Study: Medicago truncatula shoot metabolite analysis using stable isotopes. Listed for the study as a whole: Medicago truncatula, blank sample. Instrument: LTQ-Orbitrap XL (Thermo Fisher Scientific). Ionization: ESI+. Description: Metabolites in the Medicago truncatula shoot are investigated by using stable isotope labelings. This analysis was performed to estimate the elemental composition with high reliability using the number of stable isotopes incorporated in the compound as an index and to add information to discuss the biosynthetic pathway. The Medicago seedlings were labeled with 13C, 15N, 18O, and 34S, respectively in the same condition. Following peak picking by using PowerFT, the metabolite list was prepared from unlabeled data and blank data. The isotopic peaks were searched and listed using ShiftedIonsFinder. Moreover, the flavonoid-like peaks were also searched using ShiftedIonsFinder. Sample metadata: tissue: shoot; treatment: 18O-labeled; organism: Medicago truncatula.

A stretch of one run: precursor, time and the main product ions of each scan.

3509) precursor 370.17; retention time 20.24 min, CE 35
177.08	14
335.13	100
350.36	4
351.41	4
352.72	79

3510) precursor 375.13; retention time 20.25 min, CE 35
163.15	3
199.09	100
241.23	16
271.20	4
287.24	2
295.16	3
299.21	7
329.33	11
339.30	6
355.10	5
356.37	6
357.30	26
358.31	5
365.47	3

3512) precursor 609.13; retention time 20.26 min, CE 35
255.12	20
257.15	100
433.16	15
591.43	3

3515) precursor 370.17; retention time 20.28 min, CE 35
177.12	12
233.24	4
295.05	4
325.19	5
335.15	100
350.29	6
351.28	4
352.76	67

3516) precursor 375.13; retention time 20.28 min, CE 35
162.98	6
199.21	100
241.14	12
295.25	3
299.20	5
329.17	12
339.21	7
343.11	4
354.55	3
355.25	8
356.33	8
357.20	34
358.39	5
365.46	5

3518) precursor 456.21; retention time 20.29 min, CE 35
315.25	100
410.37	3
411.30	5
428.29	53
439.19	39

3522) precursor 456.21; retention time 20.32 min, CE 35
315.20	100
410.21	3
411.24	6
428.40	54
438.35	5
439.29	38

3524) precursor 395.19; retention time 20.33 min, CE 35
128.92	14
187.22	11
231.03	12
248.96	84
289.05	37
331.13	9
349.12	100
351.08	15
358.83	19
363.23	23
374.43	19
375.19	18
376.66	69
377.41	37

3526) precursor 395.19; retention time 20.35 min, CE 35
129.10	13
231.02	14
232.16	5
249.07	100
289.23	11
340.93	8
349.18	13
358.49	6
359.18	16
374.29	6
375.26	7
376.07	8
376.88	52
378.25	7

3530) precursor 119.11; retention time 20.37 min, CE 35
59.93	15
62.93	100
69.02	9
71.97	6
73.12	15
74.97	7
90.05	6
91.08	22
98.29	27
100.96	26
102.04	42
107.22	19
109.84	18
116.17	10

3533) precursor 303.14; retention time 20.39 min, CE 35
171.09	51
172.09	30
185.11	100
213.22	18
225.85	18
243.15	36
243.88	31
253.06	19
257.08	25
273.27	20
285.18	80
286.61	44
293.88	21
303.47	27

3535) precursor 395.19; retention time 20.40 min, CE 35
129.05	3
245.20	12
249.05	21
289.15	100
333.34	3
341.07	3
349.26	20
350.23	3
351.23	25
359.03	7
363.25	3
375.19	4
376.93	33
378.27	4

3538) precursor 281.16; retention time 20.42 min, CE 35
86.12	7
118.99	100
134.21	3
166.10	7
262.17	4
263.13	2

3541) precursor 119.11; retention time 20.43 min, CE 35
60.07	5
62.97	100
68.96	3
73.14	11
75.08	4
89.98	4
91.12	14
98.40	18
100.86	14
102.07	30
107.29	12
109.95	6
116.27	4
118.84	3

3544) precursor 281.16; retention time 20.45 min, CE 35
86.06	9
119.01	100
134.11	5
166.04	8
167.13	2
261.21	2
263.17	4

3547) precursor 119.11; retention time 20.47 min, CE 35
59.99	7
62.98	100
69.08	6
73.07	9
74.97	4
90.04	6
91.00	14
97.96	6
98.57	16
101.02	21
102.06	36
107.23	17
109.98	11
118.97	6

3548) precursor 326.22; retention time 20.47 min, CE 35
119.03	62
263.83	10
280.46	100
281.26	52
284.29	13
290.10	9
298.25	8
304.88	10
306.17	56
307.44	17
308.23	68
309.28	25
316.14	10
316.99	10

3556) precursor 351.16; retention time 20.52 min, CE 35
144.10	10
206.12	8
207.11	3
208.12	100
209.15	12
318.46	2
319.21	11
320.19	3
331.19	3

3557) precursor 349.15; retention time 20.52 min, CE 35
142.11	9
144.08	5
204.17	2
206.11	55
208.11	100
317.15	21
329.21	3
331.21	3
335.18	3

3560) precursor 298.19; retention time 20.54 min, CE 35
241.08	9
252.14	9
253.22	10
269.23	10
270.27	9
274.15	9
275.09	10
277.70	32
280.13	47
280.93	100
283.08	17
286.26	11
288.38	33
289.30	11

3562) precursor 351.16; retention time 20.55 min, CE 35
144.08	9
206.15	7
208.05	100
209.13	14
318.29	2
319.14	12
320.30	2
331.32	3
337.10	2

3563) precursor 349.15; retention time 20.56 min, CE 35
142.07	10
144.10	5
204.15	3
206.12	54
208.11	100
317.19	19
329.16	3
331.18	3

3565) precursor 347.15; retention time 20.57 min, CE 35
140.09	7
142.04	8
204.12	5
206.14	100
208.08	80
215.08	4
315.18	21
327.36	3
329.14	8

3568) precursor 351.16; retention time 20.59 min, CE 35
144.10	8
206.11	7
208.09	100
209.13	12
319.19	13
331.23	3

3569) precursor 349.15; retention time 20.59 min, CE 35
142.12	10
144.12	4
204.16	3
206.14	54
208.12	100
317.20	20
329.25	3
331.28	3

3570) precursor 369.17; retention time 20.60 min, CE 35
188.17	11
205.11	27
323.23	11
324.28	10
325.29	12
327.30	22
337.02	45
345.40	11
349.09	54
350.58	18
351.23	100
352.20	12
358.97	13
360.09	28

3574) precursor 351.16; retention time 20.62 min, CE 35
144.12	11
206.07	7
207.23	4
208.14	100
209.13	12
289.24	6
316.99	2
319.20	13
331.21	4
333.21	2

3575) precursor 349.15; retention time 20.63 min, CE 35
142.10	9
144.08	5
204.22	3
206.13	51
208.12	100
287.19	9
299.14	5
317.18	20
329.21	4
331.19	6

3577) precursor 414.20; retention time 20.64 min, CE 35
252.17	37
301.19	27
323.18	30
340.77	26
349.13	10
351.28	24
368.11	20
369.06	22
370.28	10
379.10	100
395.45	11
396.29	36
396.96	18
404.98	14

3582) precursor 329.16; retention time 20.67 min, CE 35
167.16	22
185.15	28
269.34	12
282.71	13
283.34	26
285.26	13
295.08	22
297.26	18
309.32	34
310.36	33
311.22	100
312.34	33
319.03	27
320.10	16

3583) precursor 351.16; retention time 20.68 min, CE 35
144.06	10
206.23	6
208.14	100
289.27	15
307.19	2
319.20	14
331.12	9
333.16	7
337.31	2

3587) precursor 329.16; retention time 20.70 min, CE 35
167.19	35
185.10	47
255.12	16
270.96	24
282.79	26
287.41	17
293.31	16
296.84	13
308.67	21
309.66	27
310.57	22
311.25	100
312.28	41
320.24	32

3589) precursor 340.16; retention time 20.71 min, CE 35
104.93	4
127.08	4
231.07	35
248.46	4
249.06	11
287.05	20
304.92	100

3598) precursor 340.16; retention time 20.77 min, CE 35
105.07	4
127.05	4
231.04	36
248.34	3
249.11	13
287.12	21
304.41	17
305.02	100
305.96	5

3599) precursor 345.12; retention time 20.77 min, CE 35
206.21	8
227.05	3
259.32	6
271.16	4
301.22	100

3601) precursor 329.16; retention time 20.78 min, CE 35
167.09	28
185.15	43
283.26	19
284.23	16
291.50	14
297.25	41
298.16	19
299.19	23
308.92	45
310.63	69
311.24	100
312.25	23
319.42	34
320.20	23

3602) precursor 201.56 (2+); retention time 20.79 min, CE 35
181.08	100
189.83	85

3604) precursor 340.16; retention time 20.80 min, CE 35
105.02	4
126.96	4
231.00	30
248.92	13
287.08	17
304.91	100
306.04	6

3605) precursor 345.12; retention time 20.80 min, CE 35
206.18	9
227.21	2
259.22	7
270.99	4
301.19	100

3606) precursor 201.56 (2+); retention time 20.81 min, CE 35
181.08	100
189.82	86

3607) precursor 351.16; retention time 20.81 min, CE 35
144.12	10
206.14	6
208.12	100
289.21	4
319.17	15
331.22	4

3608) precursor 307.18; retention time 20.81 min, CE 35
109.20	34
127.10	25
144.49	21
145.12	62
233.17	19
234.58	23
247.15	20
257.34	19
261.20	34
279.20	28
286.95	29
289.19	100
290.18	32
298.03	26

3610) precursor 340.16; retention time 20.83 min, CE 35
105.02	4
127.01	4
231.00	33
248.90	14
287.09	18
304.45	18
305.05	100
305.98	6

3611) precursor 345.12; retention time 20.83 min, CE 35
206.18	9
227.15	2
259.16	6
271.17	4
301.24	100

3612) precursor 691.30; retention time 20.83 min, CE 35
303.19	8
321.17	12
323.31	10
341.15	14
343.18	8
639.19	12
650.30	6
651.17	45
653.19	15
659.29	6
670.33	18
671.31	100
672.54	8
673.36	16

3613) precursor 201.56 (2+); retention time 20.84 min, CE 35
181.14	100
183.06	2
189.86	85
198.55	2

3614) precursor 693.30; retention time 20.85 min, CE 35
305.27	12
323.09	23
342.31	5
343.24	22
533.33	5
640.12	5
641.13	11
652.17	19
653.29	45
661.37	7
672.26	36
673.30	100
674.30	7
675.36	5

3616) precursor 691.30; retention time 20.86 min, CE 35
303.26	8
321.25	14
323.22	10
341.05	18
639.20	12
650.50	13
651.27	50
652.28	9
653.24	16
669.28	25
670.47	29
671.33	100
672.46	12
673.38	15

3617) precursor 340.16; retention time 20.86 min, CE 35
105.02	5
127.06	4
231.07	34
248.93	15
287.10	22
304.91	100

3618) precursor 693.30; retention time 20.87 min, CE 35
303.22	6
305.25	15
323.16	26
342.31	7
343.16	24
640.16	7
641.19	13
652.33	25
653.24	51
654.21	6
661.33	9
672.50	56
673.36	100
674.36	8

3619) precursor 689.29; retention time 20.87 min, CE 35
303.26	10
319.29	5
321.25	20
323.21	7
339.11	10
341.16	17
637.21	12
649.23	32
650.65	10
651.26	27
657.17	9
669.19	100
670.73	15
671.47	30

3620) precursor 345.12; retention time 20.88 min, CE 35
206.21	7
259.20	7
271.05	5
282.93	3
301.21	100
311.14	2
313.01	2
323.27	5
325.21	3
327.21	5
335.95	2

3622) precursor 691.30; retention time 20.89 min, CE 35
321.26	13
323.26	10
341.05	19
343.18	8
639.15	13
650.44	12
651.26	55
652.37	14
653.30	16
669.34	26
670.49	35
671.35	100
672.49	15
673.32	16

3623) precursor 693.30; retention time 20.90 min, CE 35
303.23	6
305.27	12
323.18	23
342.32	5
343.18	22
641.17	10
652.13	15
653.20	51
654.23	6
661.37	5
672.29	39
673.32	100
674.24	7
675.28	6

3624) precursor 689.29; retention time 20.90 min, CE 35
303.28	9
321.22	16
323.32	5
339.24	9
341.19	16
637.32	10
639.13	5
649.26	22
650.54	7
651.23	25
657.28	7
669.21	100
670.37	11
671.28	37

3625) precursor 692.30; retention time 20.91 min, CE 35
303.24	8
321.32	10
323.33	10
341.10	12
342.11	7
343.26	7
640.25	14
651.29	10
652.24	43
654.34	13
660.21	8
671.39	20
672.31	100
674.33	20

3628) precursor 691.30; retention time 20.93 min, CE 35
303.19	8
321.19	13
341.12	16
343.20	8
639.20	12
650.42	12
651.27	54
652.26	10
653.26	16
669.32	25
670.44	28
671.32	100
672.48	13
673.33	16

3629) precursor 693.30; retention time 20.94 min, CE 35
263.30	4
303.18	5
305.29	9
323.12	25
343.12	27
641.05	13
652.40	18
653.23	58
654.24	7
661.31	8
672.43	35
673.34	100
674.30	6
675.22	10

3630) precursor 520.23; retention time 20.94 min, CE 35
487.52	15
488.23	100
500.35	4

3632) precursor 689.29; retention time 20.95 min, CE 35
303.25	14
319.22	7
321.28	26
323.20	7
339.13	8
341.24	15
637.15	12
649.34	34
651.07	49
653.11	8
657.24	15
668.62	13
669.28	100
671.31	53

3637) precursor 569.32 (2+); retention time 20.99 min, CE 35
260.02	36
373.15	26
444.33	17
519.39	29
520.26	10
551.07	9
552.25	41
560.58	41
618.40	20
619.27	26
765.47	72
878.49	100
879.54	11
961.46	33

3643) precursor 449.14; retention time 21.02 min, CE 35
181.13	35
273.21	15
287.30	20
324.42	7
357.16	36
387.28	7
403.04	7
405.23	26
413.09	13
417.17	9
429.12	16
430.27	16
431.19	100
439.93	10

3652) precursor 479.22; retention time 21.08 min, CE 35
139.07	23
209.09	25
210.22	26
211.10	100
231.09	18
251.10	14
433.23	14
434.25	12
435.30	15
457.56	38
458.58	86
459.38	23
460.21	27
461.13	34

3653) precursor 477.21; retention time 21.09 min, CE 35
209.00	49
211.12	16
229.02	24
301.14	10
430.74	12
431.48	25
433.17	100
445.20	16
455.95	21
457.05	52
458.42	18
459.23	67
460.39	21
467.88	14

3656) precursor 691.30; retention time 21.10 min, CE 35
303.28	21
305.28	12
321.18	29
323.09	29
341.07	40
343.21	18
639.10	32
650.38	16
651.22	96
653.28	33
659.20	28
670.32	18
671.16	100
673.27	28

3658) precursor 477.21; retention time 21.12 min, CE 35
137.04	12
208.94	100
211.06	23
229.14	14
249.08	12
250.97	15
431.31	19
432.43	13
433.23	50
455.47	12
456.15	19
456.90	83
458.36	35
459.18	29

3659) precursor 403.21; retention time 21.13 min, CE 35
133.05	4
253.14	2
322.23	4
340.17	3
341.34	3
349.20	9
350.30	4
367.19	22
368.17	27
385.20	100
386.19	33

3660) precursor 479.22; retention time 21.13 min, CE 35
211.04	44
231.23	51
433.14	51
434.27	11
435.23	62
443.16	43
447.31	15
457.36	11
458.64	55
459.39	17
460.40	33
461.23	100
462.40	11
470.17	18

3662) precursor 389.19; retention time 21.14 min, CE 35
207.23	2
225.19	5
226.49	7
227.19	100
345.22	7
371.23	2

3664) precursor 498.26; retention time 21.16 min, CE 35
211.17	11
212.17	8
213.19	100
233.26	16
443.14	8
445.16	11
453.32	33
454.55	9
455.35	45
461.13	27
462.39	9
463.19	23
480.32	25
481.11	45

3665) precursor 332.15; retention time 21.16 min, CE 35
122.08	11
133.10	12
147.16	3
151.08	3
175.20	8
193.17	38
211.09	41
286.23	2
296.20	4
297.10	8
314.36	82
315.12	100

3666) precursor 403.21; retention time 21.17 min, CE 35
133.13	4
253.24	2
322.16	6
340.19	3
341.32	4
349.18	9
350.17	4
367.24	23
368.20	25
385.18	100
386.18	32

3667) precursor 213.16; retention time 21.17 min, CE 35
83.10	2
85.05	5
107.13	4
109.15	6
123.11	4
127.12	3
133.14	4
149.24	3
153.06	88
169.12	100
173.13	5
193.17	4
203.87	3

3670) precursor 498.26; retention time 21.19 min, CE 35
211.14	10
212.19	9
213.23	100
233.26	14
443.18	7
445.25	9
453.30	9
455.43	28
460.63	9
461.30	16
462.25	7
463.19	18
480.28	18
481.06	42

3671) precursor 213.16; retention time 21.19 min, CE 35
83.11	2
85.05	6
107.08	3
109.18	6
123.15	3
127.19	2
133.14	3
149.23	3
153.11	87
169.17	100
173.23	4
193.24	3

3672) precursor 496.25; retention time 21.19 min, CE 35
231.15	21
298.51	33
321.26	14
333.28	22
334.86	30
423.00	24
430.87	26
438.54	24
450.05	14
452.68	73
453.56	25
476.28	20
477.48	15
478.43	100

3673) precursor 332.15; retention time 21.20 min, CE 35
122.10	10
133.07	11
147.13	2
151.15	3
175.21	7
193.13	31
211.03	34
296.30	5
297.12	5
314.29	62
315.09	100

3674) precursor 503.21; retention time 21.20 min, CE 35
247.24	3
255.31	2
271.14	3
291.22	10
417.35	13
441.44	4
459.21	100
483.25	5

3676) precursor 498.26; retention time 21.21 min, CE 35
211.16	12
212.29	12
213.15	100
232.61	5
233.29	11
425.15	5
443.11	7
445.25	10
455.32	21
461.04	22
462.20	7
463.09	20
480.25	17
481.07	44

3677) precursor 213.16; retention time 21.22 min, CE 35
83.00	3
85.06	5
107.11	2
109.07	6
123.05	2
133.09	4
149.20	3
153.12	79
169.14	100
173.13	4
193.12	3

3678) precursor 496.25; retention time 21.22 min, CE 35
173.03	20
211.32	26
230.97	13
247.59	14
337.15	18
386.33	18
390.46	13
435.49	33
453.21	100
459.36	16
476.32	27
478.43	58
479.52	24
486.24	13

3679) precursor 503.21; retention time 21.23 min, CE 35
247.14	3
255.31	3
271.18	3
289.16	2
291.18	13
417.33	15
439.37	3
441.36	4
457.65	3
458.50	17
459.29	100
483.15	7

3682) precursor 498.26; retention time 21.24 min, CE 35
169.14	5
211.23	10
212.30	10
213.21	100
233.20	16
443.15	8
445.18	10
455.38	17
461.11	24
462.51	10
463.18	13
479.54	7
480.30	10
481.04	42

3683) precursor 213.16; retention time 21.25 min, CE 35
83.11	2
85.08	5
107.16	3
109.10	6
112.80	2
123.18	3
133.23	3
149.28	2
153.10	84
169.14	100
173.15	3
193.21	3

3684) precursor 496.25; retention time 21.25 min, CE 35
211.12	42
249.12	26
273.24	16
298.93	29
355.52	23
364.28	27
411.39	43
433.37	17
453.47	100
461.12	23
468.46	23
477.74	17
478.49	33
487.33	28

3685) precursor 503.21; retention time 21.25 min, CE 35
247.23	3
255.33	2
271.12	3
289.13	2
291.22	13
417.37	14
439.30	3
441.37	4
457.63	2
458.61	18
459.36	100
483.28	6

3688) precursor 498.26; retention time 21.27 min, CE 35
153.20	5
211.19	12
212.33	12
213.16	100
233.16	16
443.26	7
445.31	7
455.37	22
461.16	23
462.36	7
463.05	19
479.33	4
480.38	19
481.06	36

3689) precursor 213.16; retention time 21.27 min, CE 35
83.04	2
85.07	5
107.11	3
109.05	6
123.15	3
127.18	2
133.20	5
149.17	3
153.08	84
169.13	100
173.17	4
193.19	3

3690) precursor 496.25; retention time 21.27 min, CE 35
187.36	9
271.20	9
316.63	18
325.78	8
372.43	13
394.34	11
422.31	15
430.54	9
450.25	8
453.35	100
464.30	11
477.60	11
478.28	27
486.42	17

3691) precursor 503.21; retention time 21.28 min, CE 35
247.19	4
255.30	2
271.22	4
291.19	12
416.58	2
417.44	13
439.26	2
441.42	3
458.48	16
459.35	100
483.29	6

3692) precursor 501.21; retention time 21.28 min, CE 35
247.20	2
253.21	2
271.18	3
289.14	5
291.16	9
397.33	2
415.28	17
439.35	5
456.69	10
457.37	100
481.26	4
483.40	3
